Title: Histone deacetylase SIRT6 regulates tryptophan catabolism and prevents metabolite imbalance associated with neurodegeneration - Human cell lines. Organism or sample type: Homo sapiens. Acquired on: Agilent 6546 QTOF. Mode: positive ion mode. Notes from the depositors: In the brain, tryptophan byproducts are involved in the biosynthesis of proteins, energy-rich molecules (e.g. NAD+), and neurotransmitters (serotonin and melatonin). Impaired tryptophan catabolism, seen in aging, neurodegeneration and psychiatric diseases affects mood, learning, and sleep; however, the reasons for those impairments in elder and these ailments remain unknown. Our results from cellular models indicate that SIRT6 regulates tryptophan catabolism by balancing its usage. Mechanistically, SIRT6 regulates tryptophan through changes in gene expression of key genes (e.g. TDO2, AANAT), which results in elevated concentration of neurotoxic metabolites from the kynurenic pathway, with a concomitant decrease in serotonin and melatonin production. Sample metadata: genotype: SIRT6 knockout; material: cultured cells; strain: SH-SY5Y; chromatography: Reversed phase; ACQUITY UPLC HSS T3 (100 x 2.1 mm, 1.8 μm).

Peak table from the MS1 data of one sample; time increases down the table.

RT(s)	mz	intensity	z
122	711.847	7.7e4	1
122	567.940	7.6e4	1
122	256.821	7.5e4	-
122	487.995	6.2e4	-
122	307.260	6.2e4	-
122	229.118	5.6e4	-
122	444.031	5.4e4	-
122	187.108	4.4e4	-
122	771.803	4.3e4	-
122	366.223	4.1e4	-
122	509.977	3.8e4	-
122	102.055	3.8e4	-
122	258.818	3.7e4	-
122	769.806	3.6e4	-
122	372.738	2.6e4	-
122	316.776	2.5e4	-
122	312.782	2.5e4	-
122	741.999	2.3e4	-
122	233.112	2.2e4	-
122	791.787	2.1e4	-
122	272.795	2.1e4	-
122	721.002	2.1e4	-
122	151.084	2.0e4	-
122	214.836	2.0e4	-
122	212.839	1.9e4	-
124	140.904	1.4e5	-
124	96.922	1.4e5	-
124	82.945	1.3e5	-
124	170.117	7.3e4	-
124	98.919	6.5e4	-
124	200.139	5.8e4	-
124	254.824	5.8e4	-
124	142.047	5.5e4	-
124	314.779	4.2e4	-
124	192.024	4.2e4	-
124	200.859	3.1e4	-
124	255.145	3.1e4	-
124	248.999	2.8e4	-
124	148.004	2.8e4	-
124	206.894	2.7e4	-
